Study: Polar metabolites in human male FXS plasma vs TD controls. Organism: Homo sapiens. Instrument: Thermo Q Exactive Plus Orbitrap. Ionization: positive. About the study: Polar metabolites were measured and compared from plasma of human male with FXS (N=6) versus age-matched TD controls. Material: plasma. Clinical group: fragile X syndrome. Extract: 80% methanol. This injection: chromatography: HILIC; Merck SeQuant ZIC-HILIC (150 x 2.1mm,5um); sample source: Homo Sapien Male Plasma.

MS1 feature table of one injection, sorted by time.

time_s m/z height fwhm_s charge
207 140.070 7.3e4 20 -
207 167.101 6.6e4 82 -
207 210.112 6.4e4 13 -
207 178.198 4.6e4 13 -
209 92.058 9.2e4 30 -
209 175.086 5.6e4 29 -
209 370.355 5.1e4 11 -
209 172.112 4.0e4 23 -
210 178.131 2.5e5 56 -
210 220.143 1.6e5 11 -
210 138.091 7.2e4 23 -
210 781.553 6.5e4 17 -
210 104.037 6.3e4 30 -
210 251.054 6.1e4 20 -
210 195.088 5.4e4 11 -
210 224.139 4.6e4 11 -
212 84.081 3.9e5 32 -
212 144.113 1.0e5 58 -
212 174.149 9.4e4 27 -
212 127.039 5.4e4 29 -
212 263.102 5.3e4 9 -
213 250.093 4.0e5 119 -
213 270.315 1.7e5 36 -
213 228.123 5.2e4 20 -
213 223.064 5.0e4 24 -
213 213.094 4.7e4 10 -
213 132.149 4.6e4 13 -
214 210.196 1.2e5 45 -
214 195.076 9.0e4 23 -
214 221.130 8.1e4 20 -
214 170.092 6.1e4 11 -
214 103.087 5.7e4 92 -
214 164.070 4.9e4 16 -
214 135.092 4.8e4 23 -
214 205.133 4.5e4 11 -
214 116.090 4.5e4 17 -
214 198.112 4.3e4 10 -
216 139.050 4.3e5 9 -
216 179.119 1.2e5 13 -
216 133.079 5.4e4 37 -
217 106.086 3.8e5 19 -
217 167.081 2.2e5 257 -
217 120.044 1.0e5 22 -
217 208.133 6.6e4 24 -
217 343.306 6.4e4 30 -
217 140.107 4.8e4 39 -
219 244.154 1.9e5 29 -
219 169.133 6.1e4 40 -
219 734.568 5.3e4 13 -
220 122.071 1.4e5 199 -
220 266.138 8.9e4 27 -
220 130.097 6.1e4 23 -
220 158.027 4.5e4 12 -
220 811.666 3.8e4 10 -
220 153.077 3.6e4 9 -
222 245.149 9.7e4 79 -
222 675.543 5.0e4 14 -
222 144.138 4.3e4 22 -
222 174.076 3.6e4 12 -
223 248.077 4.7e4 13 -
225 149.082 8.3e4 82 -
225 550.628 7.5e4 91 -
225 158.173 6.4e4 23 -
225 768.589 5.9e4 17 -
225 234.185 5.1e4 36 -
225 435.164 4.6e4 22 -
225 147.091 4.0e4 9 -
226 137.046 1.6e5 27 -
226 204.087 9.8e4 88 -
226 126.077 6.0e4 65 -
226 731.604 4.7e4 10 -
227 114.128 1.7e5 33 -
227 428.275 5.7e4 24 -
227 132.056 4.6e4 14 -
229 257.980 2.2e5 13 -
229 161.096 1.1e5 157 -
229 94.930 4.7e4 13 -
229 223.064 4.2e4 17 -
229 231.079 4.1e4 14 -
230 277.199 1.6e5 138 -
230 154.061 1.5e5 29 -
230 310.114 8.8e4 121 -
230 242.284 8.7e4 66 -
230 87.044 6.5e4 47 -
230 150.055 6.0e4 26 -
232 185.092 1.9e5 124 -
232 180.102 1.4e5 32 -
232 206.081 1.0e5 14 -
232 206.128 5.9e4 42 -
232 142.105 5.7e4 89 -
232 141.051 4.1e4 17 -
233 241.093 1.0e5 14 -
233 283.103 7.7e4 19 -
233 123.078 5.2e4 19 -
233 257.959 4.5e4 11 -
235 151.061 3.9e5 23 -
235 180.088 1.3e5 73 -
235 151.116 8.6e4 20 -
235 312.130 8.6e4 20 -
235 160.061 7.9e4 72 -
235 122.086 7.4e4 36 -
235 119.060 5.8e4 36 -
235 156.102 4.9e4 17 -
235 206.154 4.9e4 12 -
235 175.108 4.9e4 13 -
235 139.098 4.4e4 13 -
235 100.040 4.3e4 13 -
235 421.173 4.2e4 9 -
236 319.165 1.9e5 23 -
236 248.141 5.6e4 16 -
236 161.128 5.3e4 45 -
236 163.075 5.0e4 30 -
236 207.076 3.7e4 14 -
237 152.034 1.1e5 19 -
237 179.092 5.3e4 26 -
237 164.118 4.6e4 13 -
239 133.076 8.2e4 115 -
239 228.123 5.6e4 12 -
239 209.102 5.5e4 19 -
239 238.118 4.4e4 13 -
240 230.247 4.0e5 33 1
240 146.060 2.1e5 19 -
240 189.123 1.4e5 126 -
240 206.117 1.3e5 36 -
240 285.099 1.1e5 24 -
240 144.081 8.7e4 27 -
240 75.056 6.2e4 43 -
240 222.123 4.7e4 22 -
240 320.169 4.3e4 12 -
240 184.097 4.2e4 13 -
240 335.130 3.8e4 12 -
242 263.139 1.9e5 24 -
242 255.155 9.1e4 81 -
242 176.118 8.5e4 101 -
242 602.586 4.4e4 12 -
242 248.113 3.6e4 10 -
243 112.112 7.2e4 23 -
243 205.097 5.3e4 20 -
243 82.066 4.3e4 29 -
245 287.123 1.6e5 23 -
245 158.117 1.5e5 33 -
245 198.123 1.2e5 124 -
245 215.102 8.8e4 127 -
245 118.082 8.3e4 23 -
245 154.072 5.8e4 14 -
245 204.123 4.8e4 9 -
245 257.959 4.6e4 13 -
246 158.129 2.2e5 128 -
246 184.060 1.0e5 20 -
248 138.066 1.4e5 169 -
248 170.081 1.4e5 30 -
248 142.097 1.3e5 82 -
248 182.048 9.4e4 106 -
248 333.168 7.0e4 17 -
248 170.092 6.6e4 27 -
248 168.138 3.9e4 17 -
249 187.108 2.3e5 75 -
249 137.082 1.3e5 82 -
249 209.091 1.1e5 37 -
249 152.082 9.1e4 79 -
249 147.055 7.5e4 29 -
249 97.040 5.6e4 46 -
249 355.367 5.5e4 42 -
249 85.040 5.4e4 22 -
249 236.072 5.3e4 35 -
249 128.107 5.0e4 10 -
250 155.081 2.3e5 165 -
250 132.056 5.0e4 20 -
250 145.108 4.8e4 9 -
252 128.071 3.1e5 36 -
252 118.082 1.1e5 30 -
252 208.133 6.3e4 43 -
252 84.056 5.9e4 42 -
252 164.118 5.5e4 14 -
252 177.066 5.3e4 17 -
252 100.051 5.2e4 62 -
252 234.185 4.7e4 17 -
252 198.112 4.4e4 14 -
253 193.133 1.4e5 172 -
253 118.090 8.9e4 63 -
253 205.118 4.5e4 13 -
255 212.103 2.8e5 27 -
255 186.112 2.2e5 17 -
255 197.128 1.3e5 33 -
255 244.097 1.1e5 20 -
255 104.111 9.0e4 35 -
255 148.087 8.6e4 96 -
255 119.118 6.4e4 40 -
255 213.094 5.1e4 6 -
255 156.065 4.7e4 13 -
255 192.088 4.2e4 12 -
256 257.113 3.5e5 19 -
256 114.103 1.5e5 128 -
256 122.086 6.7e4 17 -
256 228.134 6.5e4 39 -
256 154.050 5.9e4 25 -
256 96.064 5.8e4 40 -
256 165.066 5.3e4 33 -
256 207.113 4.9e4 7 -
258 150.077 2.7e5 58 -
258 191.048 2.1e5 19 -
258 235.080 8.5e4 101 -
258 200.237 6.9e4 115 -
258 156.077 6.7e4 124 -
258 284.196 6.6e4 55 -
258 175.086 6.4e4 32 -
258 184.144 5.7e4 20 -
258 145.985 5.4e4 9 -
258 146.137 5.2e4 12 -
258 154.072 5.2e4 14 -
258 193.108 5.1e4 16 -
258 135.055 3.5e4 17 -
259 88.022 3.1e5 22 -
259 232.040 1.3e5 36 -
259 118.091 9.6e4 59 -
259 118.083 9.3e4 16 -
259 258.108 8.3e4 24 -
259 176.037 6.6e4 14 -
259 206.103 6.4e4 79 -
259 130.097 5.9e4 43 -
259 211.144 5.8e4 14 -
259 138.091 5.8e4 33 -
259 159.149 5.5e4 20 -
259 224.139 5.0e4 17 -
259 139.098 4.8e4 20 -
259 100.087 4.4e4 16 -
259 305.086 4.3e4 12 -
259 201.159 4.1e4 14 -
261 132.065 1.4e5 56 -
261 189.113 8.6e4 115 -
261 186.076 7.5e4 98 -
261 276.180 6.6e4 19 -
261 630.617 5.5e4 25 -
262 112.051 4.2e5 22 -
262 137.059 1.8e5 129 -
262 200.092 1.3e5 27 -
262 151.097 1.1e5 35 -
262 182.092 7.8e4 124 -
262 239.248 6.5e4 78 -
262 421.173 5.7e4 10 -
262 207.124 5.5e4 29 -
262 108.045 5.5e4 20 -
262 113.090 5.3e4 12 -
262 141.051 4.1e4 13 -
263 129.055 9.1e4 70 -
263 141.121 8.3e4 125 -
263 89.071 8.0e4 128 -
263 223.165 7.5e4 42 -
263 104.111 7.4e4 13 -
263 217.118 6.3e4 22 -
263 207.087 6.0e4 35 -
263 164.082 5.8e4 71 -
263 169.133 5.2e4 42 -
263 277.094 4.9e4 14 -
263 251.096 4.0e4 12 -
265 122.086 6.0e4 7 -
266 220.118 4.0e5 16 -
266 271.092 1.0e5 12 -
266 168.076 6.6e4 23 -
266 152.057 6.5e4 124 -
266 172.112 3.8e4 12 -
268 210.112 7.9e4 59 -
268 111.044 5.5e4 59 -
268 123.078 4.9e4 9 -
268 112.095 4.9e4 14 -
269 176.070 2.9e5 14 -
269 130.065 1.7e5 10 -
269 187.144 1.2e5 9 -
269 142.050 1.0e5 125 -
269 137.107 8.0e4 47 -
269 171.138 6.9e4 58 -
269 134.118 4.4e4 10 -
271 143.154 3.3e5 33 -
271 219.134 1.4e5 26 -
271 132.121 1.1e5 119 -
271 172.133 6.0e4 27 -
272 188.055 2.3e5 24 -
272 128.953 1.5e5 52 -
272 160.901 7.5e4 17 -
272 212.139 7.3e4 79 -
272 177.113 5.6e4 19 -
272 353.145 4.7e4 12 -
273 128.082 2.8e5 132 -
273 230.140 2.1e5 187 -
273 196.108 9.0e4 60 -
273 205.097 8.4e4 19 -
273 75.056 7.9e4 20 -
273 228.134 5.2e4 10 -
273 204.123 4.6e4 11 -
275 114.057 3.8e5 7 -
275 150.077 3.4e5 49 -
275 289.046 1.8e5 21 -
275 159.076 1.3e5 65 -
275 163.086 1.0e5 53 -
275 168.149 1.0e5 10 -
275 148.116 9.5e4 45 -
276 325.153 4.2e5 24 -
276 205.082 2.8e5 23 -
276 165.113 2.2e5 103 -
276 110.060 2.0e5 199 -
276 260.149 1.4e5 11 -
276 279.159 1.3e5 179 -
276 227.137 1.2e5 23 -
276 150.102 8.5e4 46 -
276 252.144 7.7e4 34 -
278 158.030 2.1e5 11 -
278 302.196 1.4e5 20 -
278 119.085 1.1e5 52 -
278 113.476 1.0e5 11 -
278 114.661 9.8e4 11 -
279 86.072 3.8e5 17 -
279 163.098 1.2e5 96 -
279 183.076 7.5e4 20 -
279 227.102 7.1e4 60 -
281 97.076 3.8e5 138 -
281 258.170 3.6e5 13 -
281 281.127 2.8e5 20 -
281 155.092 1.5e5 21 -
281 131.162 1.3e5 26 -
281 101.071 1.2e5 106 -
281 154.020 1.2e5 23 -
281 178.072 1.1e5 65 -
281 151.097 1.1e5 20 -
281 197.092 9.0e4 161 -
281 162.076 7.7e4 37 -
282 109.076 1.9e5 154 -
282 116.107 1.8e5 66 -
282 174.058 1.2e5 14 -
282 291.044 1.1e5 10 -
282 90.055 1.1e5 92 -
282 214.099 1.1e5 102 -
282 99.043 1.1e5 16 -
282 190.097 1.0e5 131 -
283 114.081 3.3e5 13 -
283 192.069 2.6e5 16 -
283 346.090 1.8e5 17 -
283 210.133 1.6e5 21 -
283 210.123 7.9e4 178 -
283 116.082 7.7e4 50 -
285 114.082 2.6e5 13 -
286 181.053 4.2e5 14 -
286 227.063 7.6e4 13 -
286 255.243 7.2e4 11 -
286 416.212 7.1e4 9 -
286 342.336 6.5e4 11 -
288 91.055 4.2e5 27 -
288 131.049 3.4e5 14 -
288 163.042 1.4e5 16 -
288 121.078 1.3e5 10 -
288 214.050 1.2e5 10 -
288 85.029 1.2e5 21 -
288 230.150 1.1e5 49 -
288 182.092 1.0e5 30 -
288 313.175 1.0e5 23 -
288 182.048 8.8e4 14 -
288 195.088 8.7e4 26 -
288 72.045 8.6e4 185 -
288 105.074 8.1e4 52 -
288 181.141 7.7e4 23 -
289 190.086 2.5e5 14 -
289 107.049 2.1e5 14 -
289 225.123 8.3e4 29 -
291 146.117 1.7e5 49 -
291 169.072 1.4e5 26 -
291 192.102 1.3e5 34 -
291 170.081 8.5e4 52 -
291 133.076 8.1e4 44 -
291 164.082 6.2e4 7 -
292 200.128 4.0e5 27 -
292 210.112 1.0e5 53 -
292 546.487 9.5e4 23 -
292 210.133 6.4e4 24 -
293 133.097 1.8e5 169 -
293 166.079 1.6e5 6 -
293 120.084 1.4e5 10 -
293 118.082 1.2e5 21 -
293 229.118 1.1e5 54 -
293 154.053 9.9e4 23 -
293 105.070 9.6e4 16 -
293 104.104 7.4e4 29 -
293 148.116 7.4e4 47 -
293 115.050 6.9e4 19 -
293 97.040 5.7e4 9 -
293 129.055 5.6e4 17 -
295 236.128 3.2e5 17 -
295 244.063 1.5e5 14 -
295 377.141 1.1e5 9 -
295 270.108 8.4e4 27 -
295 170.064 8.2e4 23 -
295 170.092 7.3e4 27 -
295 93.070 7.2e4 7 -
296 98.072 4.3e5 187 -
296 136.087 1.7e5 60 -
296 125.082 1.5e5 197 -
296 190.050 1.2e5 40 -
296 180.102 1.0e5 44 -
296 191.081 1.0e5 167 -
296 284.196 8.5e4 23 -
296 213.159 8.4e4 43 -
296 111.044 8.2e4 29 -
